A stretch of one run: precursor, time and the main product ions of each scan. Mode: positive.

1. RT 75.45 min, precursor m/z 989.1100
strong (>30%): 971.0946 972.2455
medium (5-30%): 929.0342 954.2507
weak (<5%): 354.4224 521.6552 633.9313 683.7607 775.7255 912.0391 922.3914 929.9794 930.9005 943.1880 953.0906 957.1671 970.1127 973.1150

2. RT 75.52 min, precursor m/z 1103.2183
strong (>30%): 1048.2910 1085.4586
medium (5-30%): 593.5606 642.9510 818.5258 850.7557 860.9321 919.0312 920.1366 935.2108 953.1628 977.0374 1001.6429 1017.2743 1027.3507 1043.1024 1059.4536 1076.2620

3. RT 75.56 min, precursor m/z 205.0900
strong (>30%): 135.1394 149.1537 187.1200
medium (5-30%): 93.1045 109.0690 121.1015 129.0630 147.1647 157.0444 161.1475 188.0804

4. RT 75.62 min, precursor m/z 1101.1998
strong (>30%): 1048.2772 1066.3098 1083.3297 1084.3093
medium (5-30%): 419.4356 476.5343 522.8809 664.5533 828.0404 919.1028 927.9744 997.4156 1025.3564 1026.2748 1041.2511 1043.0627 1084.9502
weak (<5%): 647.9720

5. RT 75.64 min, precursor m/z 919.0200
strong (>30%): 106.9004 133.1211 161.0874 184.0738 287.7357 296.3384 631.7958 654.5799 684.6690 809.3658
medium (5-30%): 441.3713 864.4086

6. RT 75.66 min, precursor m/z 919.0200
strong (>30%): 900.8995 902.0333
medium (5-30%): 649.8218 667.5000 858.7755 859.8649 860.8204 883.9130 886.9025
weak (<5%): 548.6760 635.0424 715.9813 790.8403 819.4052 857.0771 866.0323 873.3853 873.9967

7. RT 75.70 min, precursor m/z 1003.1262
strong (>30%): 984.8717 985.8436
medium (5-30%): 311.2812 553.3466 611.8821 617.9634 656.8165 721.0389 729.0381 771.0425 884.7789 911.0659 915.4862 929.0898 943.0360 945.1068 968.1676 986.6777

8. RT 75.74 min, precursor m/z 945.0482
strong (>30%): 945.0502
medium (5-30%): 97.1011 111.1173 184.0724 927.0482
weak (<5%): 101.1000 125.1336 222.2730 242.0511 299.1822 406.1333 419.0237 461.2269 531.2941 620.2410 860.2191 888.6539

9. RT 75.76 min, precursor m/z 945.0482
strong (>30%): 927.1801 928.1694
weak (<5%): 356.3831 826.9479 885.1085 886.0031 886.8718 901.0813 908.4700 910.2084 925.9436 929.0431

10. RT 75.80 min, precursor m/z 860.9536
strong (>30%): 860.9518
medium (5-30%): 296.3313 300.3262 356.3890
weak (<5%): 184.0734 272.2958 282.3158 328.3572 338.3788 352.3937 842.9410

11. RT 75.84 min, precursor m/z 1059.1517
strong (>30%): 126.8287 201.1271 227.1261 279.1762 396.8693 397.7069 771.1613 1001.9089
medium (5-30%): 130.9274 191.8922

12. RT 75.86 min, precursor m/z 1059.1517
strong (>30%): 1042.2463
medium (5-30%): 1041.2037
weak (<5%): 1006.2029 1023.1431 1024.1943 1042.9150

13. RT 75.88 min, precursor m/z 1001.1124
strong (>30%): 983.2334 984.3123
medium (5-30%): 311.3507 760.6948 780.9442 847.1302 870.8792 886.6617 928.6658 940.9706 943.2634 955.1996 959.6238 965.1974 966.2141 967.2628 969.6256 985.0867

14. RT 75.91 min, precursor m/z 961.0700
strong (>30%): 942.1993 943.2040 944.0635
medium (5-30%): 646.8352 647.8490 648.9031 926.0312

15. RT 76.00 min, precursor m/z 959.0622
strong (>30%): 646.9196 941.2466 942.2144
medium (5-30%): 647.8547

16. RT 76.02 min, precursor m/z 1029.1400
strong (>30%): 1011.4667 1012.3254
medium (5-30%): 798.1014 940.9640 968.9059 987.1888 994.0228 1010.6287
weak (<5%): 197.2332 295.2660 713.8782 743.8798 747.6199 782.5543 859.7764 966.4678 970.2330 984.9658

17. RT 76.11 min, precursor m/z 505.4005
strong (>30%): 487.5027
medium (5-30%): 281.1143 283.1158 417.4143 428.3877 445.4858 447.3581 459.3755 469.3966 470.4427 488.5814 496.7346
weak (<5%): 282.1479 333.3383 355.1911 401.3810 421.5106 464.3874

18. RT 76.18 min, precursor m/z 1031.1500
strong (>30%): 1013.0529 1014.1390
medium (5-30%): 713.8307 854.8726 885.0374 898.9891 943.9288 954.8212 967.2307 968.1434 969.1714 971.2908 972.1598 984.2606 995.1254
weak (<5%): 647.9869 956.4484 978.2971

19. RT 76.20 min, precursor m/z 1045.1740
strong (>30%): 1027.2109 1028.2542
medium (5-30%): 325.1582 351.3058 363.2319 578.5477 679.7649 688.8222 720.6134 746.6931 813.4100 826.8225 914.0516 982.2072 984.7407 985.7841 1003.3455 1010.2351

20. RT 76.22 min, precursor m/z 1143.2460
strong (>30%): 891.6824 1082.2620 1108.5822 1125.5400 1126.2540
medium (5-30%): 601.7396 662.7675 667.6887 713.6478 790.8844 899.0394 1040.0133 1042.1246 1067.4337 1081.2823 1083.2974 1087.3700 1100.5173

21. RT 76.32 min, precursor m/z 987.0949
strong (>30%): 969.2123 970.1943
weak (<5%): 659.9325 727.7949 827.0786 837.7462 854.9652 899.3997 915.1638 926.1019 927.0386 928.3468 943.0892 951.5492 952.2775 955.2390 966.9177 971.0092

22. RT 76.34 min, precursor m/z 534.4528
strong (>30%): 516.4656 517.4826
medium (5-30%): 271.1697 447.5201 458.3408 474.3742 476.4024 492.6810 499.1844 506.7368

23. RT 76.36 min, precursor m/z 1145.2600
strong (>30%): 892.8361 893.8594 1057.0387 1085.9175 1090.3070 1099.3127 1102.1523 1109.5355 1127.1580 1128.4486 1130.3986 1143.2885
medium (5-30%): 553.4664 783.6464 790.0704 801.0281 810.7405 868.8567

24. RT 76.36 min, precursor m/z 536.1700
strong (>30%): 149.0450 281.0514 299.0620 415.0369
medium (5-30%): 167.0556 221.0843 223.0636 239.0951 341.0178 344.9767 359.0286 417.8577 476.8706 503.1075
weak (<5%): 225.0424 297.0829 320.9195 326.9660

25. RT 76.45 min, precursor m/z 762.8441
strong (>30%): 184.0734 356.3891
medium (5-30%): 185.0771 338.3785 762.8467
weak (<5%): 124.9998 186.0778 506.5633 744.8387

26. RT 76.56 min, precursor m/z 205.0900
strong (>30%): 149.0778 187.1515
medium (5-30%): 123.1397 131.1675 135.0958 177.1794 188.2021
weak (<5%): 95.1082 159.1251 175.2256

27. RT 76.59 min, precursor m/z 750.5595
strong (>30%): 364.3195 390.3099 732.5566 733.6860
medium (5-30%): 361.3997 365.2910 366.3516 387.3755 392.3522 480.5140 626.8104 629.6240 663.5718 689.0842 690.4037 692.7380 714.7562 715.9319

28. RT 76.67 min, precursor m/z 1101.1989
strong (>30%): 1084.3346
medium (5-30%): 1083.2759
weak (<5%): 1041.0569 1043.1176 1048.2837 1066.5327 1082.5551

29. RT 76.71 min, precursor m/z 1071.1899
strong (>30%): 1053.6534 1054.3630
medium (5-30%): 370.4351 751.8566 758.5906 841.2238 863.9058 961.1517 969.5015 970.9364 986.0226 1011.3596 1012.3373 1021.9369 1035.3932 1036.2322 1039.3276 1052.7972

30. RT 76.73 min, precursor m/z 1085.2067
strong (>30%): 1067.3290 1068.3134
medium (5-30%): 618.6772 832.6732 892.9414 930.3669 931.3107 1010.9199 1023.2849 1025.6060 1041.6281 1043.4120 1047.8633 1049.4515 1050.4274 1054.1152 1066.3984 1069.1498

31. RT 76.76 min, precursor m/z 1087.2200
strong (>30%): 1069.3060 1070.3062
medium (5-30%): 313.3498 432.2599 438.2456 668.5217 707.4178 722.6724 974.2561 989.7380 1026.2037 1027.0042 1028.0636 1028.8667 1034.1044 1043.3430 1044.6490 1052.3341

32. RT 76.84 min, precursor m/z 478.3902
strong (>30%): 460.3242 461.4467
medium (5-30%): 375.0886 402.4914 404.3298 415.4292 418.3545 420.4502 421.3794 433.4900 443.4702 450.4549 462.4316
weak (<5%): 334.4097 403.4409 417.3983 437.3996 444.1577

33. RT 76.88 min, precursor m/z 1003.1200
strong (>30%): 985.1975 986.1090 1003.1112
medium (5-30%): 747.7174 789.7994 942.9464 944.0828 945.0240 960.4075 967.5009
weak (<5%): 262.3300 764.5116 765.7057 767.0420 890.0795 925.0051 957.2976 972.9076

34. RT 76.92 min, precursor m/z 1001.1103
strong (>30%): 983.1904 984.1339
medium (5-30%): 535.8004 913.1405 938.9017 941.0819 941.8612 942.9698 957.3103 966.1860 967.2839
weak (<5%): 621.0472 658.8623 677.9066 738.0701 812.0397 855.1251 913.8568

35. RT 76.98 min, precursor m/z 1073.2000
strong (>30%): 1055.1377 1056.3141
medium (5-30%): 471.4120 489.3118 880.7285 923.8860 941.3218 959.4022 967.2283 978.3683 984.9189 987.9559 1013.1013 1014.3638 1015.0585 1028.1073 1039.9082 1058.0648

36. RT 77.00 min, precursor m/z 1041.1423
strong (>30%): 981.2380 1023.0947 1024.2352
medium (5-30%): 575.7014 577.6428 606.8430 619.9944 655.6349 697.8612 828.7175 884.0594 940.1425 979.2885 983.0424 996.2495 1006.3479 1010.0542 1025.4222

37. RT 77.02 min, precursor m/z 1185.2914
strong (>30%): 1109.6650 1126.3574 1167.3715 1168.3872
medium (5-30%): 563.7600 755.5405 866.9043 886.5752 899.0546 938.9117 944.2388 982.9344 1097.5389 1125.3865 1142.5890 1150.5104 1155.4927 1173.1615

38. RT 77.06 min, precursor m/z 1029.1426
strong (>30%): 1011.1862 1012.1604
medium (5-30%): 704.8561 951.3663 968.3627 969.1407 994.0699 998.9539 999.9398 1013.0468
weak (<5%): 309.3090 554.6802 747.0973 825.1532 880.6251 887.1760 929.6484 967.0731

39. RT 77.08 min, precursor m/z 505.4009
strong (>30%): 487.5598
medium (5-30%): 221.2468 281.1500 282.0609 283.0948 445.4037 447.4343 469.5515 488.4413 497.0902
weak (<5%): 223.1940 234.0968 343.1750 379.7595 427.3918 449.5456 478.1492 489.1555

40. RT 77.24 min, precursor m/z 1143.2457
strong (>30%): 1125.3347 1126.5236
medium (5-30%): 300.3020 596.6084 812.8792 891.8466 910.9403 927.1505 980.8300 995.8286 1023.9591 1038.7854 1063.0989 1083.0868 1083.9004 1088.0831 1107.3209 1123.1907

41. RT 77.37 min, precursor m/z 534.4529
strong (>30%): 516.5035 517.5606
medium (5-30%): 385.2929 393.4309 445.2908 458.3586 460.4759 474.4738 475.5560 476.4059 477.4385 488.5436 490.5612 492.4643 498.6082 499.5112 515.8083 525.2589

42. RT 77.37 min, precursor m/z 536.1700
strong (>30%): 149.0451 281.0515 299.0621 415.0370
medium (5-30%): 167.0555 221.0844 223.0637 239.0951 341.0182 344.9767 359.0291 417.8576 476.8705 503.1076
weak (<5%): 225.0434 297.0826 320.9203 326.9659

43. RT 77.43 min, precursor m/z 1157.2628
strong (>30%): 1097.8955 1139.2666 1140.3289
medium (5-30%): 524.7042 682.8864 700.6168 867.7126 872.6855 873.6510 969.0018 1000.1665 1059.1602 1067.2386 1071.4933 1087.7482 1096.4957 1121.5432 1155.2637

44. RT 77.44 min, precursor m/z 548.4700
strong (>30%): 133.0860 167.0472 224.8419 230.9084 340.7823

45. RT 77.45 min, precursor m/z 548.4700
strong (>30%): 530.5943 531.5172
medium (5-30%): 341.4062 417.3489 419.4287 461.3381 463.3831 471.4269 476.4866 487.9563 488.7709 489.4962 490.4552 505.5684 513.4821 529.7749 539.9919 540.6060

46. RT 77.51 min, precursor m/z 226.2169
strong (>30%): 86.1160 166.0809 167.1519
medium (5-30%): 100.1089 123.1332 141.0992 150.1308 155.1870 168.1737 169.2202 184.1949 208.2151 209.1751
weak (<5%): 122.1582 140.1425 142.1107 180.1479 184.9683

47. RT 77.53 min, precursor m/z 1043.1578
strong (>30%): 983.1260 1025.2123 1026.1978
medium (5-30%): 660.1945 687.7858 791.8857 897.1141 927.1255 928.8358 981.0587 982.3542 985.0798 997.8540 1007.5413 1008.5299 1013.9475 1015.2380 1024.6051

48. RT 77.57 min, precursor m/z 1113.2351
strong (>30%): 1095.1774
medium (5-30%): 700.0961 799.8195 825.3107 861.2317 881.5796 939.8309 955.5472 1007.4858 1053.2719 1055.9429 1057.4115 1059.2489 1071.3413 1081.3945 1095.9932 1103.6702 1111.1912

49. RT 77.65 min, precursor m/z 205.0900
strong (>30%): 149.0508 187.1941 188.1362
medium (5-30%): 130.8618 135.0755 158.9811 161.1481 162.0712 164.1137
weak (<5%): 109.0931

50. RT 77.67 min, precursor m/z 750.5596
strong (>30%): 364.2914 390.3946 732.6757 733.6833
medium (5-30%): 361.4329 387.1715 392.4249 464.3636 563.3187 595.7726 609.4302 674.7421 690.5669 692.7292 707.6438 715.7855 742.2238
weak (<5%): 691.9413

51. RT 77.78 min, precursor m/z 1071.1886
strong (>30%): 1011.2324 1053.4109 1054.2695
medium (5-30%): 294.8975 321.3497 621.9254 623.5063 660.0452 769.6194 906.6331 940.0743 1008.1974 1012.1389 1027.3387 1028.2599 1035.1796 1036.0090 1041.4613

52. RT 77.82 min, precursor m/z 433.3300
strong (>30%): 98.9843 210.9500
medium (5-30%): 208.9530 320.9194 322.9164
weak (<5%): 100.9881 109.1010 149.0226 212.9468 363.0266 433.3259

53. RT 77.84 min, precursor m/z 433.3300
strong (>30%): 275.2083 289.1975 320.9304 322.9378 415.3449
medium (5-30%): 141.0880 148.9569 209.0596 211.0435 293.2036 307.1552 319.0150 322.0530 345.1487 397.2915 416.3813
weak (<5%): 323.8727 373.2458

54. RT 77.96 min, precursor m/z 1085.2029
strong (>30%): 1025.1304 1027.0480 1067.1239 1068.2089
medium (5-30%): 723.8831 831.8903 868.0151 880.6353 935.8345 953.9564 998.1719 1023.1835 1026.0629 1040.8514 1049.3547 1050.4580 1053.6472 1076.9723

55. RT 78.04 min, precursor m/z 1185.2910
strong (>30%): 1125.2026 1168.4587
medium (5-30%): 597.1118 783.6371 882.9200 884.1353 888.6354 901.9719 1108.0746 1110.9957 1123.6136 1126.1727 1129.1989 1142.3344 1153.1786 1167.4667
weak (<5%): 955.0980 1140.9342

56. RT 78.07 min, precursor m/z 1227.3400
strong (>30%): 1167.3195 1168.9095 1209.3000 1210.3252
medium (5-30%): 731.7759 749.6875 894.5605 953.0913 974.3868 1010.3126 1142.7924 1156.1700 1168.1675 1179.3274 1183.2708 1192.5059 1195.4071 1197.4174

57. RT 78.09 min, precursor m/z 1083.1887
strong (>30%): 1023.2260 1064.5900 1065.4817 1066.4050
medium (5-30%): 617.6459 733.6982 771.9326 814.0667 837.8846 859.1803 965.2825 981.0385 1024.3130 1025.1713 1026.1677 1037.7454 1047.5162 1054.2577

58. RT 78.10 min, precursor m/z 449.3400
strong (>30%): 141.1427 142.1565 290.1828 291.1742 431.4200
medium (5-30%): 143.1590 289.1481 308.2582 309.3212 389.3513 391.2244 405.3329 413.4059 430.5182 432.5069 433.2444
weak (<5%): 149.0294 403.3542

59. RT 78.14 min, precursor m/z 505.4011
strong (>30%): 487.4500
medium (5-30%): 281.1037 283.1574 417.0155 431.3809 445.3847 447.3744 459.4501 461.4974 463.3425 469.4570 488.5243 496.8391 497.5137
weak (<5%): 378.0243 379.3266 429.4078 446.3254

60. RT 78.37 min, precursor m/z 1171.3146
strong (>30%): 435.2711 772.9584 789.7131 919.6858 985.3782 997.4246 1034.4102 1038.9991 1051.6564 1055.0874 1085.1947 1097.5116 1111.4612 1128.8323 1153.1971 1154.2809 1162.9755
medium (5-30%): 1115.2406

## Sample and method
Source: Homo sapiens
Instrument: LTQ Orbitrap Velos
Sample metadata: time: 24 h; treatment: icMERS-CoV infection; material: primary lung fibroblasts; method: lipidomics LC-MS/MS, HSST3 column, positive mode
Study: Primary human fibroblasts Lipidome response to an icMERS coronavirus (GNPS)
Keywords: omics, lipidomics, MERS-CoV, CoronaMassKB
